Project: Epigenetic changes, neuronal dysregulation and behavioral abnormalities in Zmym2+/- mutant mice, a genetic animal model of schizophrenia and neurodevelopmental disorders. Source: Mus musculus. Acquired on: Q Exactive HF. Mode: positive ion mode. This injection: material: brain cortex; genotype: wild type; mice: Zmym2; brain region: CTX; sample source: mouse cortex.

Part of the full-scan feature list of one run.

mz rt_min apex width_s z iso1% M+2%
132.102 2.58 2.9e5 52 - - -
144.982 2.59 3.3e5 38 - - -
100.076 2.59 2.2e6 4 - - -
155.107 2.59 1.0e6 7 1 9 -
173.137 2.59 6.2e5 7 1 5 -
184.133 2.59 2.8e5 7 1 11 -
251.149 2.59 2.4e5 11 1 15 -
186.149 2.65 5.0e5 15 - - -
288.253 2.68 1.2e6 7 1 17 1
100.076 2.69 2.1e6 4 - - -
198.186 2.69 2.0e6 16 - - -
216.196 2.70 1.4e6 6 - - -
158.118 2.70 3.6e5 12 1 9 -
170.118 2.72 2.1e6 10 - - -
251.185 2.72 9.4e5 6 - - -
188.128 2.72 9.3e5 10 1 10 -
118.087 2.74 2.3e5 137 - - -
100.076 2.75 2.1e6 1 - - -
113.035 2.75 4.7e5 3 - - -
471.379 2.75 2.4e5 8 - - -
251.185 2.75 1.0e6 9 1 13 -
113.035 2.80 7.4e5 3 - - -
100.076 2.82 2.3e6 3 - - -
196.170 2.82 1.2e6 15 - - -
125.071 2.82 1.0e6 2 - - -
113.035 2.82 7.8e5 6 1 4 -
234.134 2.82 3.4e5 16 - - -
100.076 2.85 2.2e6 2 - - -
196.170 2.85 1.2e6 2 - - -
125.071 2.86 1.0e6 9 - - -
193.144 2.87 8.1e5 8 1 11 2
125.091 2.91 5.9e5 19 - - -
100.076 2.91 2.3e6 4 - - -
196.170 2.91 1.2e6 8 - - -
193.144 2.92 8.1e5 4 - - -
237.170 2.92 7.9e5 12 - - -
228.196 2.95 7.7e5 15 - - -
237.170 2.96 1.2e6 2 - - -
166.098 2.97 8.1e5 14 - - -
198.185 2.98 2.0e6 8 - - -
125.091 2.98 5.8e5 1 - - -
123.092 2.98 5.7e5 12 - - -
248.186 2.98 3.6e5 13 - - -
74.097 2.98 3.2e5 4 - - -
237.170 2.98 1.3e6 1 - - -
202.108 2.98 2.6e5 3 - - -
125.091 2.99 5.6e5 1 - - -
196.170 3.00 1.2e6 11 - - -
212.165 3.00 3.1e5 10 1 14 -
74.097 3.00 3.1e5 5 - - -
100.076 3.01 2.4e6 3 - - -
132.102 3.01 2.5e5 8 - - -
114.067 3.01 2.4e5 6 - - -
198.186 3.02 2.2e6 10 - - -
125.091 3.02 5.9e5 2 - - -
166.098 3.02 8.6e5 4 - - -
242.100 3.03 5.1e5 18 1 11 -
212.165 3.03 2.9e5 8 - - -
438.377 3.03 3.1e5 11 1 14 -
125.071 3.04 1.0e6 5 - - -
140.107 3.04 2.7e5 3 - - -
202.108 3.04 4.0e5 4 - - -
100.076 3.05 2.4e6 2 - - -
237.170 3.05 1.8e6 5 1 12 -
437.374 3.05 9.9e5 12 - - -
113.035 3.05 5.1e5 3 - - -
195.088 3.05 4.8e5 39 - - -
166.098 3.06 8.1e5 1 - - -
179.128 3.07 7.0e5 3 - - -
202.108 3.07 4.3e5 2 - - -
113.035 3.07 8.3e5 1 - - -
199.189 3.08 2.9e5 22 - - -
74.097 3.09 2.9e5 2 - - -
113.035 3.09 1.5e6 1 - - -
166.098 3.09 8.3e5 3 - - -
179.128 3.10 1.0e6 2 - - -
202.108 3.10 4.4e5 3 - - -
237.170 3.11 1.7e6 3 - - -
179.128 3.12 1.2e6 1 - - -
237.170 3.13 1.7e6 2 - - -
423.358 3.13 2.4e5 13 - - -
103.075 3.13 3.1e5 8 - - -
113.035 3.14 2.5e6 1 - - -
100.076 3.14 2.2e6 3 - - -
245.077 3.14 9.4e5 4 - - -
166.098 3.14 8.5e5 2 - - -
140.107 3.14 2.5e5 6 - - -
125.071 3.15 1.1e6 11 - - -
132.102 3.15 2.4e5 5 - - -
114.092 3.15 2.4e5 6 - - -
179.128 3.15 1.4e6 2 - - -
728.603 3.15 6.2e5 11 1 46 -
127.050 3.15 3.0e5 6 - - -
299.233 3.16 5.4e5 14 - - -
222.122 3.16 3.8e5 21 1 12 -
220.112 3.17 3.0e5 13 - - -
74.096 3.17 3.0e5 5 - - -
220.123 3.17 2.9e5 14 - - -
179.128 3.18 1.6e6 2 - - -
245.077 3.18 1.1e6 2 - - -
195.088 3.18 4.4e5 5 - - -
103.075 3.18 3.1e5 2 - - -
196.170 3.18 1.2e6 4 - - -
123.092 3.18 6.5e5 17 1 9 -
315.228 3.20 2.7e5 15 - - -
166.098 3.21 8.2e5 2 - - -
100.076 3.21 2.4e6 4 - - -
196.155 3.22 3.8e5 8 - - -
103.075 3.22 3.4e5 14 - - -
158.027 3.22 2.8e5 15 - - -
132.102 3.22 2.4e5 27 - - -
245.077 3.23 1.4e6 3 - - -
125.091 3.23 5.6e5 11 - - -
221.121 3.24 3.4e6 3 - - -
179.128 3.24 1.7e6 4 1 10 -
114.066 3.24 2.4e5 5 - - -
100.076 3.24 2.1e6 2 - - -
196.170 3.24 1.2e6 31 - - -
100.076 3.27 2.3e6 1 - - -
166.098 3.27 7.8e5 1 - - -
245.077 3.28 1.5e6 2 - - -
245.077 3.29 1.7e6 3 - - -
114.066 3.29 2.4e5 7 - - -
74.097 3.30 3.0e5 5 - - -
100.076 3.30 2.5e6 4 - - -
198.186 3.30 2.1e6 34 - - -
196.155 3.30 3.4e5 7 - - -
158.027 3.30 2.5e5 2 - - -
74.097 3.33 2.8e5 1 - - -
166.098 3.36 7.8e5 1 - - -
74.097 3.37 3.1e5 34 - - -
195.088 3.37 5.2e5 9 - - -
223.154 3.38 2.5e6 6 - - -
100.076 3.40 2.3e6 2 - - -
166.098 3.40 7.9e5 3 - - -
497.132 3.40 3.7e5 11 1 24 5
140.107 3.40 2.7e5 7 - - -
318.135 3.40 4.7e5 14 1 16 -
125.071 3.42 1.0e6 9 - - -
245.077 3.42 1.2e6 1 - - -
100.076 3.43 2.5e6 3 - - -
195.088 3.43 5.3e5 25 - - -
166.098 3.44 7.8e5 2 - - -
125.071 3.53 1.1e6 7 - - -
266.104 3.53 4.9e5 7 1 8 -
192.069 3.53 3.7e5 13 - - -
246.114 3.53 2.7e5 13 - - -
113.035 3.55 2.6e6 4 - - -
125.071 3.57 1.1e6 4 - - -
100.076 3.57 2.3e6 1 - - -
250.988 3.57 3.7e5 27 - - -
208.064 3.57 2.9e5 11 1 9 -
100.076 3.61 2.2e6 1 - - -
100.076 3.62 2.1e6 1 - - -
113.035 3.62 1.6e6 3 - - -
100.076 3.64 2.3e6 6 - - -
125.071 3.64 1.0e6 2 1 6 -
100.076 3.66 2.2e6 2 - - -
114.092 3.67 4.5e5 6 - - -
165.112 3.68 2.3e6 16 - - -
113.035 3.68 1.4e6 1 - - -
257.222 3.68 1.1e6 14 1 15 -
153.041 3.68 3.9e5 2 - - -
89.060 3.68 4.6e5 18 1 5 -
147.102 3.68 3.6e5 19 - - -
125.071 3.68 1.0e6 5 - - -
113.035 3.69 1.3e6 4 - - -
182.139 3.70 6.4e5 17 - - -
153.041 3.71 9.7e5 2 - - -
100.076 3.72 2.4e6 2 - - -
124.087 3.73 3.3e6 3 - - -
153.041 3.73 2.5e6 2 - - -
159.051 3.73 8.3e5 7 - - -
123.092 3.73 6.5e5 31 - - -
116.046 3.74 2.4e5 14 - - -
124.087 3.74 3.2e6 2 - - -
125.071 3.75 9.2e5 3 - - -
113.035 3.75 1.0e6 7 - - -
166.098 3.78 9.1e5 3 - - -
159.051 3.78 8.2e5 4 1 5 -
196.170 3.79 1.0e6 3 - - -
159.051 3.81 7.5e5 4 - - -
196.170 3.81 1.0e6 4 - - -
123.056 3.82 1.2e6 1 - - -
123.092 3.82 6.3e5 4 - - -
195.088 3.82 4.5e5 19 - - -
115.051 3.84 3.5e5 11 - - -
166.098 3.84 9.9e5 4 - - -
210.115 3.85 6.8e5 3 - - -
100.076 3.86 2.3e6 5 - - -
113.035 3.86 8.0e5 2 - - -
310.147 3.86 7.3e5 6 - - -
309.151 3.86 3.9e5 7 - - -
115.051 3.86 3.9e5 4 1 7 -
446.054 3.86 2.6e5 13 - - -
198.185 3.87 1.7e6 5 - - -
281.196 3.87 3.3e5 17 - - -
717.061 3.87 2.7e5 9 - - -
709.072 3.87 2.6e5 10 1 9 -
247.092 3.87 5.1e5 16 - - -
